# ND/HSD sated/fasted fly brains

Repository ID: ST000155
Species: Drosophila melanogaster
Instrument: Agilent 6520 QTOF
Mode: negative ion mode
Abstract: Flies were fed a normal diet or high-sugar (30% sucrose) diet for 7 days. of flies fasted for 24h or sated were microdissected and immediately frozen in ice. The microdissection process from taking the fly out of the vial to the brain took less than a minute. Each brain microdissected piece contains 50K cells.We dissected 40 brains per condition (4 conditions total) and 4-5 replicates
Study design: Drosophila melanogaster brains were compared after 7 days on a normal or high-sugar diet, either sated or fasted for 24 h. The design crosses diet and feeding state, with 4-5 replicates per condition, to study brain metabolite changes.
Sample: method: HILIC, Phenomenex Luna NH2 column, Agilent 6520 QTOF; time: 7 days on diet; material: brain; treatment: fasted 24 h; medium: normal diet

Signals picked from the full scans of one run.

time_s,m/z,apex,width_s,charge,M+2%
1663,214.914,1.8e3,76,-,-
1663,477.839,1.8e3,280,-,-
1663,596.803,1.0e3,10,-,-
1663,697.474,6.5e2,58,-,-
1664,372.865,1.2e3,34,-,-
1664,354.957,6.6e2,28,-,-
1665,289.909,6.9e2,43,-,-
1665,247.047,6.7e2,12,-,-
1666,413.824,1.8e3,46,-,-
1666,212.915,9.6e2,26,-,-
1666,639.787,9.5e2,22,-,-
1667,413.873,1.8e3,16,-,-
1668,672.747,6.6e2,7,-,-
1669,199.169,7.8e2,12,-,-
1670,176.044,1.6e3,23,-,-
1670,1000.924,1.5e3,39,-,-
1670,364.890,1.3e3,138,-,-
1670,1030.014,8.4e2,57,-,-
1670,623.822,6.8e2,50,-,-
1670,176.938,6.7e2,8,-,-
1670,141.017,6.6e2,17,-,-
1671,490.801,1.4e3,87,-,-
1671,330.917,1.2e3,9,-,-
1671,356.993,1.0e3,26,-,-
1671,366.884,7.1e2,6,-,-
1672,630.794,8.3e2,58,-,-
1673,595.793,9.9e2,50,-,-
1674,431.836,7.9e2,49,-,-
1675,138.938,1.2e3,64,-,-
1675,354.855,1.0e3,26,-,-
1676,613.781,7.0e2,19,-,-
1677,291.087,1.1e3,14,-,-
1677,209.935,8.9e2,20,-,-
1677,293.176,8.9e2,20,-,-
1677,723.976,7.3e2,14,-,-
1677,116.999,6.8e2,7,-,-
1678,311.907,1.5e3,13,-,-
1678,150.934,1.2e3,5,-,-
1678,330.913,1.2e3,38,1,-
1678,212.917,7.7e2,18,-,-
1678,225.513,6.7e2,24,-,-
1679,330.982,6.2e2,11,-,-
1680,198.953,7.5e2,24,-,-
1680,337.065,7.1e2,38,-,-
1681,196.908,1.3e3,7,-,-
1681,143.106,1.0e3,10,-,-
1681,416.272,7.0e2,8,-,-
1681,728.559,6.3e2,20,-,-
1682,270.935,7.9e2,17,-,-
1684,287.912,1.3e3,124,-,-
1684,339.897,9.5e2,24,-,-
1684,152.933,8.4e2,21,-,-
1685,435.085,1.4e3,49,-,-
1685,710.976,9.9e2,47,-,-
1685,551.819,7.9e2,49,-,-
1685,621.825,7.0e2,45,-,-
1685,379.911,7.0e2,6,-,-
1686,196.903,1.1e3,8,-,-
1687,723.983,1.3e3,62,2,-
1689,710.473,1.1e3,24,1,-
1690,491.801,6.9e2,28,-,-
1690,209.932,6.6e2,6,-,-
1691,114.927,1.1e3,109,-,-
1691,416.269,6.4e2,9,-,-
1692,364.889,1.3e3,51,-,-
1692,723.481,1.3e3,80,-,-
1692,247.047,9.6e2,16,-,-
1693,596.816,1.2e3,12,-,-
1693,177.041,8.3e2,15,-,-
1693,810.462,7.3e2,43,-,-
1693,699.798,6.9e2,28,-,-
1693,312.982,6.4e2,11,-,-
1694,166.025,8.8e2,37,-,-
1694,581.811,7.0e2,27,-,-
1695,516.802,1.1e3,26,-,-
1695,682.790,1.1e3,124,-,-
1695,254.905,9.3e2,17,-,-
1695,317.892,8.1e2,21,-,-
1695,212.919,7.6e2,9,-,-
1696,1030.005,7.9e2,12,-,-
1697,760.765,9.0e2,34,-,-
1697,417.077,7.4e2,15,-,-
1698,176.930,1.0e3,39,-,-
1698,366.886,8.2e2,37,-,-
1698,174.058,8.1e2,39,-,-
1700,478.836,8.3e2,88,-,-
1700,275.879,7.3e2,29,-,-
1701,171.136,1.0e3,12,-,-
1701,247.049,8.7e2,7,-,-
1701,293.177,7.6e2,14,-,-
1701,209.066,6.3e2,37,-,-
1702,596.804,1.1e3,14,-,-
1702,171.139,1.0e3,22,-,-
1702,613.785,7.3e2,34,-,-
1703,225.014,7.7e2,10,-,-
1703,168.963,6.7e2,17,-,-
1703,340.895,6.6e2,24,-,-
1703,313.910,6.4e2,17,-,-
1703,362.897,6.3e2,11,-,-
1704,253.019,1.0e3,38,-,-
